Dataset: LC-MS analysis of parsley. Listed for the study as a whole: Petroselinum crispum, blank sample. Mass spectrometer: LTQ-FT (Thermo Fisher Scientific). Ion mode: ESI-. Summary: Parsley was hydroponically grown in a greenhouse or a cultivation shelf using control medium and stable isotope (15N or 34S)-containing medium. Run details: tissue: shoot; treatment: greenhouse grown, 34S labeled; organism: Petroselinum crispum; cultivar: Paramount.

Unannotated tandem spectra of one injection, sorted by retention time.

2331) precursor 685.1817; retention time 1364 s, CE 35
ProductMz | 216.8302 | 302.9545 | 321.0495 | 345.1550 | 437.1765 | 521.0674 | 538.7167 | 539.3299 | 581.2536 | 625.2462 | 667.2480
Height | 2 | 3 | 3 | 5 | 2 | 20 | 6 | 4 | 14 | 13 | 100

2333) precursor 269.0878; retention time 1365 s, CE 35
ProductMz | 139.0432 | 145.1556 | 148.9907 | 151.0896 | 167.0012 | 178.9018 | 183.1318 | 197.0495 | 201.0523 | 223.0784 | 225.1194 | 226.1844 | 227.1174 | 241.2416 | 250.2431 | 251.1557
Height | 2 | 3 | 21 | 13 | 19 | 5 | 6 | 6 | 14 | 100 | 70 | 10 | 17 | 5 | 2 | 10

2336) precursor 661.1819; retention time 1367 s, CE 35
ProductMz | 381.1916 | 411.3233 | 435.1696 | 453.2261 | 471.2458 | 495.1902 | 507.1617 | 513.2448 | 567.2316 | 585.2795 | 587.2145 | 601.2658 | 611.2515 | 617.2877 | 619.2220 | 629.2523 | 643.2417
Height | 3 | 3 | 3 | 7 | 85 | 6 | 2 | 19 | 10 | 51 | 3 | 9 | 5 | 3 | 13 | 100 | 32

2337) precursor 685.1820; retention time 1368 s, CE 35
ProductMz | 302.9673 | 321.0854 | 345.1226 | 363.0018 | 521.2433 | 537.1131 | 539.0334 | 581.1500 | 625.1654 | 667.1325
Height | 5 | 7 | 6 | 2 | 22 | 2 | 4 | 20 | 15 | 100

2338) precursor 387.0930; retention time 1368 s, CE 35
ProductMz | 123.0481 | 153.0553 | 196.9951 | 225.0910 | 267.0662 | 341.1514
Height | 3 | 15 | 6 | 16 | 7 | 100

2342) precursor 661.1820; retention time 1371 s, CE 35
ProductMz | 317.2330 | 359.2585 | 403.1341 | 411.2479 | 421.1006 | 435.2072 | 453.0732 | 471.2845 | 495.2350 | 513.1694 | 525.2206 | 567.2126 | 585.1804 | 601.3268 | 611.2488 | 619.3159 | 629.2145 | 643.1951
Height | 4 | 2 | 3 | 4 | 3 | 4 | 4 | 68 | 5 | 19 | 2 | 16 | 49 | 11 | 2 | 6 | 100 | 29

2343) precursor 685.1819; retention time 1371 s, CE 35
ProductMz | 303.0664 | 321.1107 | 345.1878 | 363.1509 | 521.2789 | 539.0334 | 581.2062 | 625.3149 | 667.1728
Height | 8 | 7 | 8 | 3 | 26 | 7 | 19 | 8 | 100

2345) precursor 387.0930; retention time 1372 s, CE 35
ProductMz | 122.9752 | 137.9357 | 152.9763 | 197.0715 | 224.9758 | 267.0283 | 341.1011
Height | 2 | 2 | 14 | 7 | 20 | 8 | 100

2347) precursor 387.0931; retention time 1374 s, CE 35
ProductMz | 138.0538 | 153.0571 | 197.1718 | 224.9656 | 267.1104 | 341.1158
Height | 2 | 15 | 7 | 21 | 8 | 100

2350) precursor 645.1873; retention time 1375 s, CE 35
ProductMz | 435.2300 | 453.2612 | 513.1677 | 567.2796 | 585.1910 | 603.2617 | 613.2925
Height | 4 | 17 | 38 | 32 | 100 | 9 | 3

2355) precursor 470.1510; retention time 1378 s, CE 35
ProductMz | 179.0542 | 280.8728 | 308.0448 | 308.9991 | 341.2279 | 380.2498 | 383.0348 | 424.0945 | 427.2632
Height | 7 | 2 | 5 | 3 | 100 | 3 | 3 | 8 | 3

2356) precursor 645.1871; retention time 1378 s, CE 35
ProductMz | 435.2704 | 453.0820 | 471.4082 | 513.2595 | 567.1812 | 585.1996 | 603.2710 | 612.7072
Height | 2 | 10 | 8 | 42 | 33 | 100 | 5 | 4

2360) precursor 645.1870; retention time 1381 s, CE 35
ProductMz | 303.0204 | 381.0699 | 403.1372 | 435.2224 | 445.2103 | 453.2371 | 471.1226 | 495.2188 | 513.1671 | 525.3316 | 555.3383 | 567.3481 | 585.2967 | 603.3471 | 613.3218 | 615.1713 | 627.2978
Height | 3 | 3 | 4 | 14 | 2 | 21 | 4 | 8 | 43 | 6 | 2 | 41 | 100 | 13 | 7 | 2 | 5

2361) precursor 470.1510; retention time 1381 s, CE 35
ProductMz | 172.1512 | 269.0035 | 341.2430 | 348.9735 | 350.1076 | 380.3555 | 382.2218 | 384.3194 | 404.4381 | 407.9799 | 411.2910 | 423.9795 | 426.2364
Height | 3 | 2 | 100 | 2 | 2 | 3 | 4 | 2 | 4 | 2 | 5 | 4 | 5

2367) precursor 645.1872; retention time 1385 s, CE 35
ProductMz | 185.0099 | 204.8078 | 232.9739 | 244.9707 | 265.1094 | 283.1244 | 379.2972 | 397.1111 | 415.1218 | 509.2409 | 513.4251 | 514.2155 | 525.0843 | 529.3815 | 561.3184 | 567.3791 | 569.1646 | 573.1862 | 587.2171 | 605.2031 | 615.1966 | 629.3327
Height | 4 | 3 | 5 | 3 | 20 | 16 | 17 | 23 | 46 | 5 | 4 | 4 | 3 | 14 | 5 | 6 | 5 | 18 | 100 | 91 | 47 | 4

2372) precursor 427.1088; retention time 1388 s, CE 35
ProductMz | 340.8451 | 381.0229 | 383.1684
Height | 5 | 3 | 100

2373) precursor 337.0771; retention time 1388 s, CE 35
ProductMz | 114.8968 | 140.8183 | 156.9842 | 169.0085 | 174.0007 | 175.0566 | 211.1754 | 217.0811 | 219.1980 | 229.1444 | 247.1729 | 277.1339 | 291.2256 | 292.9924 | 319.0952
Height | 5 | 5 | 2 | 8 | 16 | 25 | 2 | 3 | 4 | 9 | 2 | 100 | 2 | 3 | 5

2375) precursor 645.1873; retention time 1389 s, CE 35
ProductMz | 247.1025 | 265.0958 | 283.1478 | 360.9880 | 387.0279 | 397.1927 | 415.1113 | 467.3126 | 485.1533 | 493.2024 | 515.1566 | 529.3904 | 549.2429 | 555.2653 | 569.0170 | 573.1646 | 585.9580 | 587.1951 | 587.8862 | 605.3175 | 615.2752 | 629.3497
Height | 4 | 16 | 13 | 3 | 3 | 24 | 30 | 4 | 5 | 6 | 5 | 7 | 3 | 14 | 3 | 12 | 4 | 100 | 4 | 73 | 40 | 7

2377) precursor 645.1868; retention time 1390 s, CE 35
ProductMz | 265.1282 | 283.1452 | 305.0067 | 379.2457 | 397.1318 | 409.1148 | 415.1403 | 433.2656 | 501.3297 | 515.1686 | 516.1580 | 527.0276 | 551.4630 | 555.2897 | 563.0060 | 569.4338 | 573.3154 | 587.3120 | 605.3286 | 615.1883
Height | 32 | 5 | 2 | 8 | 12 | 4 | 31 | 3 | 3 | 8 | 3 | 2 | 3 | 8 | 2 | 9 | 5 | 100 | 93 | 47

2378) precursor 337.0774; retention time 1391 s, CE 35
ProductMz | 111.0277 | 112.8992 | 114.9088 | 124.9846 | 141.0092 | 157.1024 | 169.0811 | 173.8872 | 175.0583 | 189.0925 | 199.0042 | 229.2301 | 277.1141 | 293.1420 | 319.1140
Height | 3 | 2 | 7 | 2 | 4 | 4 | 7 | 9 | 39 | 2 | 2 | 3 | 100 | 3 | 4

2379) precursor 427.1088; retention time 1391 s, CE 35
ProductMz | 381.1337 | 383.0913
Height | 5 | 100

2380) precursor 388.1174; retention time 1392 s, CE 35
ProductMz | 137.8599 | 153.1165 | 154.0885 | 180.1284 | 197.1749 | 197.9901 | 225.0771 | 226.0228 | 267.1130 | 268.1502 | 328.1282 | 341.1438 | 342.2012 | 344.2965
Height | 2 | 17 | 20 | 4 | 8 | 9 | 17 | 25 | 3 | 14 | 3 | 5 | 100 | 4

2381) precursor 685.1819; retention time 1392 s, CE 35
ProductMz | 302.9951 | 304.1915 | 321.2230 | 344.1985 | 345.1617 | 363.0800 | 364.1673 | 422.1999 | 457.2219 | 479.0474 | 521.1918 | 522.2728 | 539.3231 | 540.1755 | 581.4406 | 582.3126 | 605.0396 | 625.3629 | 626.3127 | 650.1652 | 667.2593 | 668.2812
Height | 4 | 3 | 3 | 2 | 3 | 3 | 4 | 2 | 6 | 2 | 9 | 12 | 8 | 4 | 7 | 8 | 5 | 10 | 21 | 2 | 27 | 100

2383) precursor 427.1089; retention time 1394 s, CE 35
ProductMz | 329.1166 | 341.1183 | 381.1082 | 383.1295
Height | 2 | 4 | 3 | 100

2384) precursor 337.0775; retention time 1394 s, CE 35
ProductMz | 115.0656 | 129.0120 | 141.0392 | 157.0882 | 169.0902 | 174.0787 | 175.0929 | 200.9292 | 229.1108 | 247.0956 | 277.1467 | 293.0627 | 319.0809 | 322.2845
Height | 11 | 2 | 7 | 4 | 11 | 16 | 22 | 2 | 5 | 5 | 100 | 3 | 6 | 3

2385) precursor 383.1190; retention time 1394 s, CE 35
ProductMz | 112.9064 | 175.1176 | 191.0875 | 321.2900 | 323.1626 | 337.0027 | 341.1501 | 365.2255
Height | 2 | 2 | 3 | 6 | 51 | 5 | 100 | 12

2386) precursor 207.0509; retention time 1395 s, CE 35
ProductMz | 73.0094 | 100.9833 | 112.9742 | 116.9621 | 143.0387 | 148.1086 | 161.0152 | 163.0845 | 174.7984
Height | 2 | 3 | 4 | 6 | 2 | 3 | 100 | 10 | 3

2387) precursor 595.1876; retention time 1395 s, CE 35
ProductMz | 253.1077 | 255.1929 | 265.1088 | 296.6776 | 358.8824 | 511.1689 | 549.0648 | 567.2538 | 576.9555
Height | 86 | 65 | 36 | 51 | 35 | 58 | 100 | 97 | 50

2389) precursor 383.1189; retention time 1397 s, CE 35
ProductMz | 113.0466 | 160.9390 | 191.2233 | 220.8691 | 323.1462 | 341.1913 | 365.1689
Height | 3 | 6 | 4 | 3 | 29 | 100 | 9

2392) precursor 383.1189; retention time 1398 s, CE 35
ProductMz | 301.1749 | 325.2184 | 339.2526 | 341.0199 | 343.2884 | 367.2500
Height | 2 | 4 | 100 | 2 | 2 | 2

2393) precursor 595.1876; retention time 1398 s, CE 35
ProductMz | 229.0491 | 253.1450 | 341.0392 | 387.1072 | 415.9376 | 416.8257 | 419.9812 | 426.3488 | 466.5254 | 477.1370 | 497.2492 | 530.3291 | 531.2195 | 576.8746
Height | 26 | 100 | 35 | 74 | 30 | 47 | 16 | 19 | 68 | 37 | 79 | 79 | 58 | 35

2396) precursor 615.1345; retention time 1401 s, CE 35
ProductMz | 210.1363 | 254.1717 | 272.1104 | 288.3279 | 290.1180 | 306.1768 | 307.0627 | 308.1477 | 341.9839 | 484.3482 | 486.0505 | 597.0239
Height | 7 | 11 | 35 | 4 | 6 | 13 | 4 | 100 | 36 | 3 | 35 | 16

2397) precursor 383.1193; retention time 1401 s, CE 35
ProductMz | 113.0475 | 161.0437 | 323.1919 | 337.1676 | 339.3036 | 341.1494 | 365.1161
Height | 3 | 6 | 42 | 3 | 2 | 100 | 3

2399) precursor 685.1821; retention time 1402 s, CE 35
ProductMz | 272.1219 | 285.2451 | 321.1718 | 322.3083 | 342.2696 | 346.2285 | 363.0061 | 417.8641 | 438.4619 | 480.1410 | 521.2084 | 522.0605 | 539.2108 | 540.1342 | 582.1191 | 593.7101 | 601.1634 | 625.4593 | 626.3813 | 650.6828 | 667.6290 | 668.3257
Height | 3 | 4 | 8 | 5 | 4 | 7 | 3 | 7 | 7 | 3 | 17 | 48 | 4 | 4 | 49 | 7 | 3 | 22 | 20 | 3 | 78 | 100

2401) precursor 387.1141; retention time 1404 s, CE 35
ProductMz | 123.1499 | 138.0298 | 153.0891 | 197.0817 | 225.0323 | 267.0821 | 341.1021
Height | 3 | 4 | 25 | 9 | 32 | 13 | 100

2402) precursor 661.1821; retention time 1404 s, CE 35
ProductMz | 393.0291 | 411.2702 | 435.2148 | 453.2142 | 471.1862 | 495.1614 | 507.4235 | 513.2599 | 525.0865 | 549.3170 | 567.1157 | 585.3173 | 601.2209 | 619.2058 | 629.3171 | 643.2302
Height | 2 | 3 | 3 | 8 | 79 | 6 | 2 | 18 | 3 | 2 | 8 | 41 | 13 | 9 | 100 | 31

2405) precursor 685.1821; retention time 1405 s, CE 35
ProductMz | 302.9247 | 321.0366 | 345.0428 | 363.0865 | 503.1653 | 521.0712 | 537.2190 | 539.1918 | 581.2108 | 625.2361 | 667.1423
Height | 6 | 12 | 9 | 3 | 2 | 24 | 3 | 8 | 19 | 16 | 100

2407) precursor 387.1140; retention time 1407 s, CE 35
ProductMz | 123.0471 | 138.0238 | 153.0696 | 163.0525 | 197.0932 | 225.0736 | 267.0253 | 341.1817
Height | 3 | 5 | 30 | 2 | 15 | 38 | 15 | 100

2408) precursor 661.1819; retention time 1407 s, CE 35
ProductMz | 403.2817 | 411.2166 | 429.3138 | 435.0809 | 453.1328 | 471.1909 | 495.2683 | 513.2606 | 567.1583 | 569.1870 | 585.2038 | 601.2868 | 611.1666 | 617.2309 | 619.3218 | 629.2280 | 643.0837
Height | 2 | 4 | 2 | 2 | 5 | 73 | 3 | 13 | 12 | 3 | 47 | 8 | 3 | 3 | 12 | 100 | 28

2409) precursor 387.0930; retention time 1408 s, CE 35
ProductMz | 123.0518 | 138.0809 | 152.9511 | 197.1479 | 225.1005 | 267.0946 | 327.1026 | 341.2227
Height | 3 | 4 | 29 | 12 | 35 | 16 | 3 | 100

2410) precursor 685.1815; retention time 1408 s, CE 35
ProductMz | 303.1714 | 321.1009 | 362.9788 | 521.2269 | 537.1878 | 539.1755 | 581.2215 | 625.2032 | 643.2163 | 667.0698
Height | 4 | 11 | 6 | 24 | 3 | 10 | 18 | 14 | 3 | 100

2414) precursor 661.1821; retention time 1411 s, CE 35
ProductMz | 403.1966 | 411.2499 | 429.0922 | 435.2742 | 453.1531 | 471.2798 | 495.2772 | 507.1342 | 513.1946 | 525.2341 | 543.1685 | 549.1299 | 567.2252 | 569.0966 | 585.2116 | 601.2379 | 611.0646 | 618.7596 | 619.3615 | 629.1893 | 643.1487
Height | 2 | 3 | 3 | 4 | 8 | 100 | 6 | 2 | 19 | 5 | 2 | 4 | 8 | 4 | 44 | 11 | 4 | 3 | 9 | 98 | 30

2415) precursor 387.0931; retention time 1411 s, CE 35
ProductMz | 122.9857 | 138.0124 | 153.0374 | 197.0462 | 224.9672 | 267.0448 | 327.0977 | 341.0998
Height | 3 | 4 | 30 | 10 | 36 | 15 | 3 | 100

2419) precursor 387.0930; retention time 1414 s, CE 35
ProductMz | 122.9262 | 138.0462 | 152.9734 | 197.0382 | 225.1016 | 267.1434 | 341.1608
Height | 2 | 6 | 34 | 15 | 39 | 17 | 100

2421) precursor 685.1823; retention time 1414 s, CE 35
ProductMz | 303.0778 | 345.2078 | 521.2559 | 539.0893 | 581.2075 | 625.2191 | 667.1116
Height | 5 | 4 | 15 | 10 | 20 | 12 | 100

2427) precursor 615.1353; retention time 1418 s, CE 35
ProductMz | 211.0626 | 254.2180 | 255.1625 | 272.1633 | 273.1613 | 291.2298 | 306.1137 | 307.3321 | 308.1154 | 309.1619 | 342.0255 | 343.0182 | 344.1431 | 474.2050 | 486.0843 | 487.1082 | 598.1579
Height | 7 | 30 | 12 | 59 | 30 | 11 | 19 | 28 | 100 | 94 | 42 | 50 | 3 | 4 | 22 | 51 | 36

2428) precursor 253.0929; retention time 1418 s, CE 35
ProductMz | 161.1618 | 165.0323 | 193.1986 | 207.1245 | 208.9832 | 225.2095 | 234.9927
Height | 4 | 10 | 3 | 100 | 11 | 4 | 4

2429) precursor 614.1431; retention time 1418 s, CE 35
ProductMz | 179.1024 | 187.1372 | 210.1282 | 211.0037 | 254.0474 | 255.1085 | 272.1779 | 273.1883 | 288.1986 | 289.1810 | 289.9878 | 304.0102 | 305.0800 | 306.1677 | 307.2160 | 308.0694 | 309.2492 | 340.0396 | 341.1538 | 484.0765 | 485.2004 | 596.0704
Height | 10 | 5 | 14 | 8 | 16 | 22 | 62 | 54 | 6 | 19 | 11 | 12 | 28 | 96 | 89 | 73 | 87 | 100 | 65 | 18 | 84 | 68

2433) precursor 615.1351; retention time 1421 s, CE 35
ProductMz | 210.0843 | 211.1377 | 252.9457 | 254.2412 | 255.2201 | 272.1857 | 273.2005 | 277.0901 | 290.1319 | 291.1000 | 306.0247 | 307.0342 | 308.1448 | 309.0314 | 342.0132 | 343.0906 | 468.1937 | 485.5245 | 486.4365 | 487.1995 | 597.0629 | 598.1609
Height | 6 | 5 | 4 | 13 | 16 | 46 | 30 | 4 | 10 | 8 | 20 | 20 | 100 | 87 | 41 | 39 | 6 | 6 | 15 | 65 | 8 | 48

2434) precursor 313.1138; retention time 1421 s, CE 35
ProductMz | 131.0793 | 229.0935 | 267.1072 | 269.0521 | 298.1080
Height | 3 | 4 | 100 | 4 | 3

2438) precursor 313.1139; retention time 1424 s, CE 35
ProductMz | 222.8928 | 253.0733 | 267.0914 | 267.7968
Height | 2 | 2 | 100 | 2

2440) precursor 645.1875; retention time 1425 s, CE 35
ProductMz | 305.1973 | 359.2935 | 435.0483 | 453.2263 | 513.2189 | 525.2538 | 535.0588 | 549.0953 | 567.0996 | 585.2480 | 603.1250
Height | 2 | 2 | 4 | 14 | 34 | 2 | 3 | 3 | 23 | 100 | 5

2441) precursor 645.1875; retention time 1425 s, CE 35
ProductMz | 247.1905 | 265.2592 | 283.0722 | 298.6893 | 311.2253 | 379.1959 | 382.2952 | 397.2285 | 415.1150 | 510.9993 | 513.1028 | 545.1155 | 555.1473 | 561.2559 | 569.3909 | 573.3230 | 586.5416 | 587.2884 | 600.6071 | 605.1926 | 615.2757 | 629.3309
Height | 5 | 18 | 11 | 5 | 3 | 10 | 3 | 26 | 17 | 5 | 3 | 4 | 3 | 3 | 4 | 4 | 10 | 100 | 4 | 69 | 45 | 3

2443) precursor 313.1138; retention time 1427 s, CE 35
ProductMz | 222.8893 | 267.1004 | 295.3184 | 298.2756
Height | 2 | 100 | 4 | 5

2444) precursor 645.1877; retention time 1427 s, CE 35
ProductMz | 381.0307 | 435.2039 | 453.2634 | 463.2648 | 471.3672 | 511.1236 | 513.1369 | 567.2263 | 585.2217 | 603.1988
Height | 3 | 5 | 16 | 2 | 6 | 2 | 39 | 36 | 100 | 10

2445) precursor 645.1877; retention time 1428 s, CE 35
ProductMz | 247.0192 | 262.7911 | 265.2332 | 283.2121 | 305.0410 | 329.2860 | 379.2942 | 397.2219 | 415.2781 | 485.2580 | 495.3199 | 510.8666 | 529.1573 | 569.2411 | 573.0416 | 584.8165 | 587.1399 | 597.2971 | 605.1982 | 615.2171 | 629.2560
Height | 2 | 2 | 20 | 9 | 4 | 4 | 6 | 16 | 13 | 4 | 4 | 3 | 6 | 6 | 5 | 2 | 73 | 5 | 100 | 60 | 5

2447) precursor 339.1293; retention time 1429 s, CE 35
ProductMz | 161.0437 | 207.1488 | 249.2927 | 279.0977 | 293.0516 | 297.3130 | 320.9553
Height | 6 | 100 | 3 | 9 | 7 | 3 | 5

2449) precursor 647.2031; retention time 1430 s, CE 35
ProductMz | 265.2047 | 317.3319 | 379.4142 | 397.3472 | 415.2032 | 424.9910 | 437.0418 | 452.2749 | 455.1671 | 484.9344 | 493.2609 | 511.2220 | 514.1595 | 515.3028 | 555.1975 | 567.4554 | 573.3272 | 585.2729 | 586.6805 | 587.3030 | 605.2604 | 615.2661
Height | 16 | 3 | 10 | 16 | 36 | 6 | 7 | 6 | 4 | 4 | 4 | 5 | 3 | 7 | 29 | 4 | 20 | 10 | 37 | 100 | 100 | 76

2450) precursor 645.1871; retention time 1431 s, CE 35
ProductMz | 305.0812 | 381.2678 | 453.1611 | 513.2230 | 535.2875 | 555.2749 | 567.1714 | 585.1678 | 603.3268 | 613.1475
Height | 2 | 2 | 12 | 35 | 3 | 4 | 32 | 100 | 12 | 3

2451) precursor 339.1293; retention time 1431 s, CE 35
ProductMz | 112.8936 | 161.0184 | 207.0979 | 233.0750 | 279.1497 | 293.0989 | 297.2147
Height | 3 | 4 | 100 | 3 | 11 | 15 | 6

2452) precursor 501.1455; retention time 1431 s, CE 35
ProductMz | 455.1685
Height | 100

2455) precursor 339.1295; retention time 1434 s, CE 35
ProductMz | 100.9339 | 161.0222 | 207.1181 | 279.1356 | 293.1758 | 295.1691 | 297.2629
Height | 2 | 9 | 100 | 9 | 14 | 3 | 3

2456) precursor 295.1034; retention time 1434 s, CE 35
ProductMz | 87.0459 | 101.0499 | 113.0212 | 114.9569 | 118.9674 | 131.1392 | 133.0397 | 143.0294 | 160.9883 | 171.8718 | 174.9840 | 179.0619 | 187.0738 | 235.1993 | 237.2025 | 248.9238 | 251.1140 | 277.3080
Height | 4 | 7 | 12 | 17 | 10 | 4 | 100 | 6 | 6 | 2 | 3 | 5 | 6 | 3 | 5 | 3 | 40 | 2
